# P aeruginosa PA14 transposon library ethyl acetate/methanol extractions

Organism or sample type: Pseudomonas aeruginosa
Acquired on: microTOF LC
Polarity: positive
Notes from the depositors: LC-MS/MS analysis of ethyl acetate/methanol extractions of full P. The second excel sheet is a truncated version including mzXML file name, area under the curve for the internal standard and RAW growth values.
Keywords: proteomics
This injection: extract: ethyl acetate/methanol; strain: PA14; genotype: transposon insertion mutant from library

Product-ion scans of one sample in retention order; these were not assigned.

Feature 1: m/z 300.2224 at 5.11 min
298.214	100
159.066	76
184.074	68
172.075	51
185.083	35
198.091	11
160.066	9
186.086	9
162.059	8
173.085	7

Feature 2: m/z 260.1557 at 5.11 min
175.061	100
188.069	44
147.069	31
146.060	16
202.087	16
119.038	15
186.045	13
176.056	13
183.075	12
187.060	11

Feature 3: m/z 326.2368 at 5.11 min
324.230	100
172.071	71
184.079	37
199.093	29
198.095	26
190.025	17
159.069	16
160.073	16
173.080	16
256.169	13

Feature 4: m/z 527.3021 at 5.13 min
211.128	100
357.186	57
381.261	49
382.255	15
212.138	12
245.031	12
331.145	11
169.047	11
525.299	9
183.093	8

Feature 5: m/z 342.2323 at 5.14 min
159.066	100
172.074	66
324.232	55
175.061	51
198.094	48
340.230	46
176.070	43
226.123	33
184.077	32
160.068	31

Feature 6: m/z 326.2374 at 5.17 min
324.232	100
172.075	87
198.090	38
184.073	32
159.065	27
160.073	16
185.078	12
173.079	11
186.091	11
183.064	7

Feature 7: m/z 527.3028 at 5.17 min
357.184	100
211.129	88
381.255	64
382.267	21
169.042	13
185.013	12
383.295	12
358.185	12
415.242	10
221.043	9

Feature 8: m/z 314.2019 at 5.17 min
175.064	100
188.072	73
245.106	43
189.077	35
186.055	32
146.056	30
221.094	28
263.121	27
312.205	27
172.073	26

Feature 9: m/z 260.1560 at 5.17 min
175.062	100
176.064	42
188.072	22
186.054	19
258.145	18
147.060	17
146.057	14
187.056	14
189.072	13
159.063	13

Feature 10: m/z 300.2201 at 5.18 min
298.220	100
159.066	47
172.073	39
185.077	29
173.079	21
175.058	17
184.074	14
129.046	14
160.068	14
283.243	10

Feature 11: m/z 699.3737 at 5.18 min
407.275	100
315.102	68
409.295	49
503.251	47
553.326	29
408.287	29
554.356	24
357.188	24
224.067	23
211.122	21

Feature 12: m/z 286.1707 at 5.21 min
186.054	100
175.061	85
188.068	31
146.058	19
147.068	13
201.076	11
189.079	10
176.065	9
200.066	7
162.052	7

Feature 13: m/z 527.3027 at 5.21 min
381.255	100
211.129	74
357.185	44
382.260	15
358.192	12
269.102	9
169.050	8
177.003	7
263.087	7
409.190	7

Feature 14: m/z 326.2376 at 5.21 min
172.076	100
324.234	92
198.088	46
184.072	20
159.072	20
173.076	15
199.098	13
183.064	11
226.116	11
283.822	9

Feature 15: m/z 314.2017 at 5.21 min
245.104	100
188.069	96
175.061	78
263.120	36
176.066	32
189.069	26
174.052	26
227.093	26
146.055	23
159.066	20

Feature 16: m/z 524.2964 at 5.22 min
211.129	100
357.186	80
381.257	72
85.028	43
245.027	40
415.242	32
153.125	28
263.116	26
219.020	25
305.122	25

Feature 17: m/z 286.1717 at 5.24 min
186.053	100
175.062	43
188.069	26
176.062	11
159.068	10
174.057	8
187.060	7
202.086	7
146.059	6
193.102	6

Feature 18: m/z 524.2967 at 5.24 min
357.189	100
381.260	63
211.127	54
305.122	24
153.125	19
245.103	17
409.185	15
247.131	14
185.008	14
331.145	13

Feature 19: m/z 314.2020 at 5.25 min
245.107	100
175.060	55
263.113	48
312.227	43
188.066	40
146.061	36
176.061	36
185.013	34
227.092	34
203.082	27

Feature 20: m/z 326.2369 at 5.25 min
172.075	100
324.227	73
198.090	64
159.068	45
146.032	39
185.082	37
184.074	30
190.027	25
160.078	20
199.098	19

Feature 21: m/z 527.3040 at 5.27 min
381.260	100
211.130	89
357.187	81
382.259	15
245.105	15
358.189	13
383.277	13
263.115	12
169.045	11
187.060	10

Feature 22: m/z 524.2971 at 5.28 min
211.130	100
381.260	85
357.188	55
187.056	36
153.127	30
263.115	29
305.127	29
85.028	27
203.024	26
287.112	24

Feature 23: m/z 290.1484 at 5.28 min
288.193	100
175.060	35
188.074	9
263.112	5

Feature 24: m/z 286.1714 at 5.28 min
186.056	100
188.067	32
175.061	27
146.058	19
202.088	14
147.066	13
187.060	12
200.069	10
201.071	10
176.066	9

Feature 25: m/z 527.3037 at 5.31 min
381.261	100
211.132	83
357.187	83
382.266	19
169.050	16
358.189	14
245.107	14
187.060	12
221.103	11
227.094	10

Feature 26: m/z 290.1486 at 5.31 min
288.195	100
175.061	31
188.070	15
245.100	11
176.073	6
287.188	5

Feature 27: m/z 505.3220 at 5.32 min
153.127	100
171.138	44
135.115	35
154.132	9
111.114	7
95.086	6
136.123	5
172.141	5
107.086	5
189.146	4

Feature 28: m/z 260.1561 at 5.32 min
175.063	100
188.071	35
147.071	31
189.077	30
258.146	24
146.061	18
159.068	13
93.056	12
107.055	12
148.078	12

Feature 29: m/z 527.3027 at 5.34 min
211.130	100
381.259	88
357.185	81
382.260	21
187.058	16
358.196	13
212.137	12
281.129	8
227.093	8
287.114	7

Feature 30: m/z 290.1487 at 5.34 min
288.196	100
175.065	35
188.069	10
263.112	10
147.070	8
187.057	7
287.175	6
216.106	5
245.107	4

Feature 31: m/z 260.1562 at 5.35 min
175.061	100
146.058	19
176.065	17
188.075	15
163.052	10
147.071	9
189.071	9
162.060	8
200.073	7
118.067	7

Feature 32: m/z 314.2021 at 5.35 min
263.115	100
188.071	88
175.065	86
227.093	77
245.100	68
170.091	59
185.080	46
98.976	44
147.071	44
148.063	37

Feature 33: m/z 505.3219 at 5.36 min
153.127	100
171.137	48
135.114	29
109.101	9
172.141	8
111.118	6
107.085	4
97.066	4
189.145	4

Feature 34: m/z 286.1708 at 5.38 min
186.053	100
175.063	60
174.054	22
147.063	20
176.062	16
146.057	14
188.074	14
202.082	13
200.070	12
187.051	11

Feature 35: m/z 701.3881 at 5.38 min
315.101	100
409.290	91
503.245	47
211.127	33
410.297	31
333.110	30
555.347	28
316.101	27
531.270	20
556.355	17

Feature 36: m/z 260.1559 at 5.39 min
175.064	100
186.052	31
188.069	18
176.060	17
159.071	12
258.146	11
202.078	10
172.068	9
203.094	9
177.071	8

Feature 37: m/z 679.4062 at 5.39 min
181.156	100
199.167	66
153.127	60
171.136	59
163.148	40
239.084	19
293.119	13
189.145	11
97.063	10
200.172	10

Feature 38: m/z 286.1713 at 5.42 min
186.053	100
175.061	64
188.071	40
146.061	23
187.054	18
202.086	17
174.054	16
176.069	15
189.078	9
133.052	9

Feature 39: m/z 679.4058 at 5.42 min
181.157	100
153.126	86
163.149	58
171.137	55
199.169	54
239.087	18
182.160	17
153.054	17
135.117	17
171.061	16

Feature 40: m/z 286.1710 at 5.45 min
186.054	100
175.059	85
188.071	31
189.079	18
161.047	13
146.057	12
202.085	11
201.077	10
187.056	9
214.086	8

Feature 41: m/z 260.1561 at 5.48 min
175.061	100
146.060	41
186.061	14
176.081	12
258.140	11
151.056	10
133.045	10
185.048	9
209.098	9
144.042	9

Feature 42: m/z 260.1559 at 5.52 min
175.064	100
159.064	27
188.072	22
148.070	21
147.064	19
146.063	18
200.093	13
254.948	13
185.056	13
186.075	10

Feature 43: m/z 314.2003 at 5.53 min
175.061	100
188.075	46
146.063	42
186.058	22
133.052	20
312.219	19
147.068	18
176.072	17
172.077	16
301.951	16

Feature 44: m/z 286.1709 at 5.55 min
186.052	100
175.065	67
147.066	43
146.059	35
188.066	28
187.056	21
176.070	18
174.054	16
189.074	15
200.066	15

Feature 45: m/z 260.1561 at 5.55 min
175.061	100
188.074	64
146.060	50
147.068	39
185.039	27
214.133	24
200.063	21
159.071	19
176.063	19
203.049	19

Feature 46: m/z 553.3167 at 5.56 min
357.189	100
407.277	70
211.128	22
270.180	15
408.288	14
314.110	12
263.041	10
222.039	8
412.191	8
437.226	8

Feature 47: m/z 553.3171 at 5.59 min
407.274	100
211.129	84
357.190	57
408.280	23
358.196	19
212.132	14
203.027	10
263.046	9
85.029	8
305.126	8

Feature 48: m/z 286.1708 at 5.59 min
175.062	100
186.053	80
188.070	30
200.070	23
174.056	14
187.050	13
198.085	12
202.083	12
147.067	9
201.075	9

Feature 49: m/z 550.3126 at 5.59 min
357.180	100
407.275	66
211.129	51
409.167	44
245.033	31
85.029	27
299.125	22
153.120	21
331.141	19
305.120	18

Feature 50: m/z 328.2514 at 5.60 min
326.246	100
221.102	67
203.095	53
203.027	43
245.101	40
253.103	38
172.050	37
235.096	37
271.128	36
131.001	36

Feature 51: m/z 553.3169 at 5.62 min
407.270	100
357.188	97
211.126	63
408.278	36
409.289	32
212.128	26
293.220	20
331.138	18
335.136	15
391.165	15

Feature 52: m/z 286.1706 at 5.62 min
186.054	100
175.061	71
188.069	25
176.065	9
174.051	9
201.074	8
158.060	7
130.062	7
221.100	6
146.061	6

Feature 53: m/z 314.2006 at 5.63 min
186.056	100
188.070	73
174.058	67
146.055	47
175.063	30
185.073	30
189.040	25
172.069	21
227.073	21
297.229	20

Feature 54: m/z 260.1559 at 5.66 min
175.064	100
188.068	26
245.109	14
162.052	13
176.066	13
147.071	12
171.024	12
179.079	12
119.011	11
163.068	10

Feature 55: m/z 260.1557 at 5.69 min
175.063	100
176.070	38
203.063	23
186.050	17
207.057	11
236.937	11
214.133	10
258.153	9
104.049	9
158.068	9

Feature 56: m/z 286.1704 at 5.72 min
186.051	100
175.063	83
146.060	40
188.071	19
159.062	17
189.074	15
174.050	14
200.076	12
184.075	11
160.065	9

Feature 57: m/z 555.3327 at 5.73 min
357.188	100
211.131	85
409.295	81
553.338	57
407.272	48
169.041	35
411.214	34
239.156	19
385.206	19
212.133	18

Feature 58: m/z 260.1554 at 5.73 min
175.062	100
188.072	71
147.065	43
159.066	36
174.048	29
189.040	25
245.091	25
104.049	24
173.082	24
239.111	23

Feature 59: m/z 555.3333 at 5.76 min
211.128	100
357.185	89
409.284	66
410.294	28
358.189	25
385.219	21
407.279	19
295.177	18
240.170	17
291.150	16

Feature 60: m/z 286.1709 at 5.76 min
175.061	100
186.056	92
188.071	41
200.066	15
189.076	13
201.078	11
187.051	9
176.069	9
203.086	7
118.067	7
